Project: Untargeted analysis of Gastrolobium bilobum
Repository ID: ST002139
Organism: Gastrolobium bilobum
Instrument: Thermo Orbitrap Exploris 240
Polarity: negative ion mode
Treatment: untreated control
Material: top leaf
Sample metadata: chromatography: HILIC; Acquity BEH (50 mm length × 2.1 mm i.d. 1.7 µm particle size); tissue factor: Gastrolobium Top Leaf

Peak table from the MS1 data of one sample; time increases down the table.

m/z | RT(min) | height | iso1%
190.8883 | 1.37 | 9.1e4 | -
271.9213 | 1.37 | 7.7e4 | -
464.0919 | 1.37 | 7.5e4 | -
272.0080 | 1.37 | 6.1e4 | -
161.8424 | 1.37 | 5.9e4 | -
267.0352 | 1.37 | 3.6e5 | -
264.9207 | 1.37 | 2.3e5 | -
316.9603 | 1.37 | 1.3e5 | -
272.9541 | 1.37 | 9.2e4 | -
154.9962 | 1.37 | 8.1e4 | -
249.0250 | 1.37 | 7.1e4 | -
231.0146 | 1.37 | 6.9e4 | -
327.9192 | 1.37 | 6.3e4 | -
101.0244 | 1.37 | 6.1e4 | -
228.9441 | 1.37 | 5.4e4 | -
517.1927 | 1.38 | 2.1e5 | 24
227.9368 | 1.38 | 1.9e5 | -
344.9784 | 1.38 | 1.5e5 | -
210.0409 | 1.38 | 1.1e5 | -
227.0595 | 1.38 | 9.2e4 | -
186.9050 | 1.38 | 8.8e4 | -
89.0130 | 1.38 | 8.5e4 | -
203.9367 | 1.38 | 8.0e4 | -
391.8775 | 1.38 | 6.9e4 | -
88.0040 | 1.38 | 5.8e4 | -
273.9423 | 1.38 | 5.7e4 | -
277.9367 | 1.38 | 1.6e5 | -
349.8671 | 1.38 | 1.6e5 | -
283.0086 | 1.38 | 1.2e5 | -
441.1980 | 1.38 | 9.3e4 | -
241.0723 | 1.38 | 8.5e4 | -
386.9883 | 1.38 | 7.1e4 | -
231.9432 | 1.38 | 6.7e4 | -
100.0121 | 1.38 | 5.6e4 | -
116.9286 | 1.38 | 1.5e5 | -
465.1535 | 1.38 | 1.4e5 | -
68.9958 | 1.38 | 1.2e5 | -
68.0016 | 1.38 | 1.2e5 | -
227.0537 | 1.38 | 8.5e4 | -
144.9594 | 1.38 | 7.3e4 | -
225.8973 | 1.38 | 6.1e4 | -
145.0143 | 1.38 | 5.4e4 | -
140.0102 | 1.38 | 1.4e5 | -
215.9367 | 1.38 | 1.1e5 | -
271.0296 | 1.38 | 4.7e5 | -
114.0309 | 1.38 | 3.3e5 | -
158.0339 | 1.38 | 2.6e5 | -
97.0043 | 1.38 | 1.6e5 | -
281.9501 | 1.38 | 9.3e4 | -
321.0264 | 1.39 | 1.6e5 | -
353.0366 | 1.39 | 7.4e4 | -
229.8743 | 1.39 | 5.5e4 | -
285.9086 | 1.39 | 1.1e5 | -
473.1248 | 1.39 | 8.5e4 | -
577.2688 | 1.39 | 7.4e4 | -
346.9781 | 1.39 | 5.3e4 | -
225.0241 | 1.39 | 3.3e5 | -
302.9671 | 1.39 | 2.1e5 | -
173.9262 | 1.39 | 1.9e5 | -
351.0574 | 1.39 | 1.8e5 | -
337.0629 | 1.39 | 8.6e4 | -
248.5817 | 1.39 | 8.1e4 | -
254.9352 | 1.39 | 7.8e4 | -
146.0347 | 1.39 | 7.8e4 | -
240.9981 | 1.39 | 7.4e4 | -
256.9330 | 1.39 | 6.2e4 | -
353.0544 | 1.39 | 5.7e4 | -
80.0016 | 1.39 | 5.3e4 | -
195.0104 | 1.39 | 3.8e5 | -
235.9261 | 1.39 | 3.7e5 | -
256.9616 | 1.39 | 2.2e5 | -
68.9958 | 1.39 | 1.1e5 | -
221.0358 | 1.40 | 1.1e5 | -
331.9326 | 1.40 | 5.3e4 | -
248.0800 | 1.40 | 2.1e5 | -
188.9332 | 1.40 | 1.3e5 | -
335.8910 | 1.40 | 9.7e4 | -
370.9546 | 1.40 | 9.4e4 | -
463.0883 | 1.40 | 2.9e5 | -
371.0985 | 1.40 | 6.9e4 | -
194.0166 | 1.40 | 5.4e4 | -
275.8797 | 1.40 | 7.8e4 | -
188.8615 | 1.40 | 7.6e4 | -
325.8621 | 1.40 | 7.1e4 | -
253.0929 | 1.40 | 6.9e4 | -
168.0666 | 1.41 | 7.6e4 | -
224.0048 | 1.41 | 5.5e4 | -
324.0726 | 1.41 | 5.3e4 | -
99.0087 | 1.41 | 6.6e5 | -
251.0205 | 1.41 | 6.3e4 | -
253.0314 | 1.41 | 1.6e5 | -
165.0768 | 1.41 | 1.6e5 | -
529.1538 | 1.41 | 1.3e5 | 30
279.0698 | 1.41 | 9.2e4 | -
503.1772 | 1.41 | 8.5e4 | -
134.0473 | 1.41 | 5.3e4 | -
451.1377 | 1.41 | 4.3e5 | 24
216.8769 | 1.41 | 2.0e5 | -
228.0725 | 1.41 | 9.5e4 | -
226.8012 | 1.41 | 9.4e4 | -
577.2687 | 1.41 | 7.5e4 | -
51.2411 | 1.41 | 6.5e4 | -
176.8174 | 1.41 | 6.1e4 | -
465.1035 | 1.41 | 5.6e4 | -
339.8383 | 1.42 | 3.8e5 | -
350.0729 | 1.42 | 2.0e5 | -
211.0824 | 1.42 | 1.8e5 | -
287.0774 | 1.42 | 1.0e5 | -
326.8299 | 1.42 | 6.5e4 | -
191.8551 | 1.42 | 2.9e5 | -
429.1767 | 1.42 | 2.2e5 | 21
256.0198 | 1.42 | 1.7e5 | -
68.9957 | 1.42 | 1.5e5 | -
365.1066 | 1.42 | 9.7e4 | -
408.8230 | 1.42 | 7.3e4 | -
203.0505 | 1.42 | 6.5e4 | -
197.8523 | 1.42 | 5.3e4 | -
323.0541 | 1.42 | 5.2e4 | -
386.8412 | 1.42 | 3.1e5 | -
287.0903 | 1.42 | 1.9e5 | -
155.8742 | 1.42 | 1.8e5 | -
224.8035 | 1.42 | 1.2e5 | -
136.9098 | 1.42 | 8.1e4 | -
178.8153 | 1.42 | 7.5e4 | -
186.8976 | 1.42 | 6.4e4 | -
194.9243 | 1.42 | 5.7e4 | -
456.1723 | 1.42 | 5.3e4 | -
180.8996 | 1.42 | 2.7e5 | -
172.8305 | 1.42 | 8.7e4 | -
388.8417 | 1.42 | 7.8e4 | -
314.1094 | 1.43 | 3.9e5 | -
201.0535 | 1.43 | 1.8e5 | -
341.8354 | 1.43 | 1.2e5 | -
306.0580 | 1.43 | 1.0e5 | -
157.8720 | 1.43 | 9.6e4 | -
166.8332 | 1.43 | 8.2e4 | -
191.9319 | 1.43 | 6.2e4 | -
385.8448 | 1.43 | 5.4e4 | -
265.8510 | 1.43 | 5.4e4 | -
297.1192 | 1.43 | 2.7e5 | -
185.8657 | 1.43 | 1.6e5 | -
138.8602 | 1.43 | 1.3e5 | -
141.8681 | 1.43 | 1.1e5 | -
158.8467 | 1.43 | 1.0e5 | -
182.8968 | 1.43 | 9.9e4 | -
143.8653 | 1.43 | 6.9e4 | -
482.7893 | 1.43 | 6.2e4 | -
128.8781 | 1.43 | 5.5e4 | -
248.8871 | 1.43 | 5.3e4 | -
136.8631 | 1.43 | 5.8e5 | -
146.9659 | 1.43 | 2.7e5 | -
258.9159 | 1.43 | 2.0e5 | -
245.9842 | 1.43 | 1.8e5 | -
376.8126 | 1.43 | 8.5e4 | -
254.0070 | 1.43 | 7.6e4 | -
311.1688 | 1.43 | 7.0e4 | -
265.0678 | 1.43 | 5.2e4 | -
340.8369 | 1.43 | 1.3e5 | -
170.8333 | 1.43 | 1.3e5 | -
168.8362 | 1.43 | 1.0e5 | -
342.1043 | 1.43 | 7.1e4 | -
326.9035 | 1.43 | 6.9e4 | -
232.7640 | 1.43 | 5.3e4 | -
387.8426 | 1.43 | 5.3e4 | -
336.8587 | 1.44 | 2.3e5 | -
263.0674 | 1.44 | 7.1e4 | -
335.0775 | 1.44 | 2.0e5 | -
422.1304 | 1.44 | 5.7e4 | -
254.0088 | 1.44 | 7.4e4 | -
142.9818 | 1.44 | 6.5e4 | -
182.9992 | 1.44 | 5.8e4 | -
421.1652 | 1.44 | 1.6e5 | -
326.1093 | 1.44 | 7.2e4 | -
120.0316 | 1.45 | 1.8e5 | -
69.2406 | 1.45 | 1.3e5 | -
439.1821 | 1.45 | 5.8e4 | -
309.1192 | 1.45 | 6.5e4 | -
429.1767 | 1.45 | 1.5e5 | 35
147.0663 | 1.45 | 1.4e5 | -
129.9364 | 1.45 | 1.0e5 | -
59.0139 | 1.45 | 9.1e4 | -
423.1121 | 1.45 | 7.1e4 | -
517.1351 | 1.45 | 6.1e4 | -
117.0193 | 1.46 | 5.6e5 | -
171.0663 | 1.46 | 4.0e5 | 10
372.1149 | 1.46 | 3.9e5 | 14
69.2409 | 1.46 | 3.6e5 | -
660.1419 | 1.46 | 2.2e5 | -
355.1245 | 1.46 | 1.9e5 | -
403.1148 | 1.46 | 1.9e5 | 19
345.0958 | 1.46 | 1.8e5 | -
69.3523 | 1.46 | 1.0e5 | -
737.1550 | 1.46 | 9.1e4 | -
168.0666 | 1.46 | 6.9e4 | -
671.1737 | 1.46 | 6.3e4 | -
727.1724 | 1.46 | 6.0e4 | -
661.1363 | 1.46 | 2.8e5 | -
176.0645 | 1.46 | 9.2e4 | -
99.0087 | 1.47 | 6.8e5 | -
187.0976 | 1.47 | 6.7e4 | -
